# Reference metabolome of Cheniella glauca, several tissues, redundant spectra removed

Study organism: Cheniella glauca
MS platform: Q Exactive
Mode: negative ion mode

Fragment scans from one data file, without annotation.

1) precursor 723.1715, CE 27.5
57.033 = 14
109.028 = 12
123.044 = 7
125.023 = 100
137.023 = 19
151.039 = 7
161.023 = 27
175.039 = 9
177.018 = 12
243.029 = 7
245.082 = 10
255.029 = 10
271.061 = 11
287.056 = 8
289.072 = 43
407.077 = 91
408.080 = 10
425.088 = 9
435.109 = 7
451.103 = 12
553.113 = 8
577.136 = 8

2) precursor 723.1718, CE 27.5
57.033 = 13
109.028 = 12
123.044 = 7
125.023 = 100
137.023 = 18
145.029 = 7
151.039 = 9
161.023 = 26
175.039 = 10
177.018 = 14
187.039 = 6
245.045 = 6
245.082 = 9
255.030 = 8
271.061 = 9
287.056 = 9
289.072 = 36
407.077 = 59
408.079 = 7
425.088 = 9
451.103 = 13
577.134 = 11

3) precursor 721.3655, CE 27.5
59.012 = 9
71.013 = 58
75.007 = 6
83.049 = 7
101.023 = 6
109.065 = 9
163.112 = 12
171.102 = 17
181.123 = 7
199.133 = 6
201.113 = 7
207.102 = 29
209.118 = 100
210.121 = 9
225.113 = 27
227.129 = 12
253.092 = 11
273.170 = 9
274.174 = 7
461.204 = 6
689.340 = 11
721.372 = 13

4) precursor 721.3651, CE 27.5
59.013 = 9
61.987 = 11
71.013 = 70
83.049 = 5
99.008 = 4
101.023 = 5
109.065 = 11
163.112 = 14
171.102 = 19
181.122 = 5
199.133 = 10
201.112 = 10
207.102 = 34
209.118 = 100
210.121 = 6
225.113 = 29
227.128 = 11
243.124 = 5
253.093 = 10
461.203 = 5
689.338 = 11
721.370 = 13

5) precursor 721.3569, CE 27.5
59.012 = 17
61.987 = 30
71.013 = 35
78.958 = 17
101.023 = 9
183.138 = 7
197.118 = 11
207.103 = 7
209.118 = 44
211.133 = 100
223.134 = 19
225.112 = 9
253.092 = 12
275.200 = 9
277.217 = 7
291.196 = 38
292.203 = 7
293.211 = 13
309.208 = 7
447.222 = 7
527.287 = 9
721.362 = 12

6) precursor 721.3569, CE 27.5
61.987 = 22
64.922 = 14
71.013 = 25
120.965 = 16
193.046 = 19
209.117 = 16
211.134 = 100
223.134 = 66
291.196 = 47
459.228 = 21
559.143 = 17
721.356 = 55

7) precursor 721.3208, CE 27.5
59.012 = 18
61.987 = 100
71.012 = 34
78.918 = 15
78.958 = 9
101.023 = 10
109.065 = 26
163.112 = 16
171.102 = 7
195.138 = 7
199.134 = 12
205.123 = 8
207.102 = 83
209.118 = 22
211.133 = 29
223.133 = 79
225.113 = 52
235.081 = 7
253.092 = 18
461.201 = 20
649.324 = 9
667.334 = 13

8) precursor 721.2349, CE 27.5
96.959 = 7
107.013 = 12
123.008 = 20
125.023 = 75
139.003 = 5
140.011 = 5
149.023 = 7
150.031 = 13
151.003 = 10
151.039 = 7
165.054 = 8
168.006 = 9
169.013 = 87
181.050 = 11
182.058 = 5
183.029 = 13
196.073 = 7
313.057 = 28
327.072 = 8
447.094 = 4
509.130 = 19
721.235 = 100

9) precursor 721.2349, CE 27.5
96.959 = 7
107.013 = 12
123.008 = 20
125.023 = 75
139.003 = 5
140.011 = 5
149.023 = 7
150.031 = 13
151.003 = 10
151.039 = 7
165.054 = 8
168.006 = 9
169.013 = 87
181.050 = 11
182.058 = 5
183.029 = 13
196.073 = 7
313.057 = 28
327.072 = 8
447.094 = 4
509.130 = 19
721.235 = 100

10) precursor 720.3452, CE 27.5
61.987 = 100
211.134 = 4

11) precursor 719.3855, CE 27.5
59.013 = 4
71.013 = 4
83.049 = 4
125.096 = 3
163.112 = 4
209.118 = 100
210.121 = 4
227.128 = 12
253.093 = 12
273.171 = 82
274.174 = 5

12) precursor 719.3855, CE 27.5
183.138 = 5
211.133 = 100
212.137 = 4
253.093 = 3
447.223 = 11

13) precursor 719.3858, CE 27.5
59.013 = 6
61.987 = 15
71.012 = 4
183.138 = 6
185.117 = 26
197.118 = 4
209.118 = 7
211.133 = 100
212.137 = 5
253.093 = 4
447.224 = 9

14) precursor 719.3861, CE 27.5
59.012 = 14
61.987 = 18
71.012 = 5
85.028 = 4
113.023 = 4
169.122 = 6
183.138 = 7
197.118 = 90
198.121 = 3
209.118 = 4
211.133 = 100
212.137 = 5
253.093 = 6
433.208 = 8
447.223 = 8
609.327 = 4
687.363 = 6

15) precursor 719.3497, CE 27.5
59.013 = 10
71.013 = 13
72.992 = 4
75.007 = 14
83.049 = 9
85.028 = 15
87.007 = 5
99.008 = 8
113.023 = 14
163.112 = 6
165.128 = 3
197.118 = 4
209.118 = 100
210.121 = 5
227.128 = 9
687.323 = 45
688.326 = 7
719.351 = 44

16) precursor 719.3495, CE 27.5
59.013 = 7
71.013 = 8
83.049 = 9
89.023 = 5
101.023 = 6
113.023 = 4
163.112 = 7
165.127 = 3
169.122 = 34
197.118 = 63
209.118 = 100
210.121 = 5
227.128 = 11
253.092 = 6
687.323 = 67
688.327 = 10
719.351 = 55

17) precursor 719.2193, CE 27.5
107.012 = 14
123.007 = 14
125.023 = 85
150.031 = 20
151.003 = 11
151.039 = 10
161.023 = 9
165.055 = 18
168.006 = 8
169.013 = 100
179.034 = 16
180.042 = 9
183.029 = 12
194.057 = 13
195.066 = 10
209.081 = 8
313.057 = 34
327.071 = 7
509.131 = 57
510.133 = 8
523.147 = 7
719.219 = 85

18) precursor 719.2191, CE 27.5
107.013 = 16
123.008 = 21
125.023 = 91
149.024 = 8
150.031 = 19
151.003 = 11
151.039 = 10
161.024 = 11
165.055 = 17
168.005 = 10
169.013 = 100
179.034 = 16
180.041 = 7
183.029 = 12
194.057 = 14
195.066 = 12
209.081 = 7
313.056 = 29
327.072 = 7
509.130 = 50
510.135 = 7
719.219 = 83

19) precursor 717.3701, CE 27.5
59.013 = 5
61.987 = 9
71.012 = 3
183.138 = 7
209.118 = 72
210.121 = 4
211.133 = 100
212.137 = 6
227.128 = 12
235.083 = 5
253.092 = 8
447.223 = 7

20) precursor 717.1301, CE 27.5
72.992 = 12
103.002 = 31
119.049 = 100
150.031 = 23
163.039 = 48
165.055 = 22
188.047 = 16
189.055 = 17
195.065 = 14
211.039 = 15
217.050 = 47
227.035 = 18
229.050 = 11
255.029 = 9
301.036 = 16
315.160 = 11
329.140 = 11
405.082 = 14
477.191 = 17
525.215 = 17
569.132 = 9
717.131 = 69

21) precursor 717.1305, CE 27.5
59.012 = 14
89.023 = 8
103.002 = 24
119.049 = 100
163.039 = 31
183.045 = 8
188.047 = 9
189.055 = 20
211.039 = 17
215.034 = 11
217.050 = 37
227.034 = 17
229.050 = 11
241.050 = 7
243.030 = 9
255.028 = 8
283.024 = 9
285.040 = 8
301.035 = 16
405.082 = 11
569.129 = 8
717.130 = 75

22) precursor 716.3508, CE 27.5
61.987 = 100

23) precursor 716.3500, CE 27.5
61.987 = 100

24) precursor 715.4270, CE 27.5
57.033 = 2
59.012 = 12
71.013 = 14
72.992 = 5
75.007 = 15
83.049 = 2
85.028 = 16
87.007 = 6
89.023 = 4
95.013 = 4
99.008 = 10
113.023 = 19
117.018 = 2
163.112 = 2
175.024 = 4
209.118 = 24
227.128 = 3
249.061 = 2
255.232 = 66
256.236 = 6
505.301 = 4
715.427 = 100

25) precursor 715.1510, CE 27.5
63.023 = 4
83.012 = 4
85.028 = 5
107.013 = 12
113.023 = 5
123.008 = 11
125.023 = 41
139.002 = 4
151.003 = 24
168.005 = 5
169.013 = 50
229.050 = 5
255.029 = 8
257.045 = 8
283.047 = 16
284.032 = 14
285.040 = 49
417.081 = 4
431.098 = 4
569.093 = 100
570.097 = 13
715.149 = 17

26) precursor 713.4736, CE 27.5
88.987 = 1
677.495 = 4
678.505 = 1
713.473 = 100

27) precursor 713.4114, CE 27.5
59.013 = 8
71.012 = 13
72.992 = 4
75.007 = 15
85.028 = 18
87.007 = 6
89.023 = 3
95.012 = 3
99.008 = 10
113.023 = 18
175.023 = 5
181.122 = 5
183.138 = 3
207.102 = 13
225.113 = 21
249.061 = 3
255.232 = 57
256.236 = 5
267.232 = 5
505.301 = 6
669.425 = 4
713.411 = 100

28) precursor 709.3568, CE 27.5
59.012 = 16
71.066 = 7
71.069 = 12
199.097 = 20
207.102 = 11
209.117 = 9
211.133 = 100
212.136 = 7
225.111 = 7
253.092 = 6
326.007 = 6
382.703 = 6
447.221 = 15
468.555 = 8
709.358 = 16

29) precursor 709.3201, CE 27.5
59.013 = 60
71.012 = 21
78.958 = 16
96.958 = 7
109.065 = 7
169.123 = 9
171.101 = 10
183.138 = 27
197.118 = 100
199.097 = 28
207.102 = 10
209.118 = 37
211.133 = 63
223.134 = 7
227.128 = 10
235.081 = 11
253.092 = 20
291.197 = 8
293.212 = 40
388.278 = 7
433.203 = 8
435.183 = 7

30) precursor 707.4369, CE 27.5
183.138 = 6
211.133 = 100
212.137 = 6
253.092 = 7
277.217 = 54
278.221 = 5
447.223 = 4
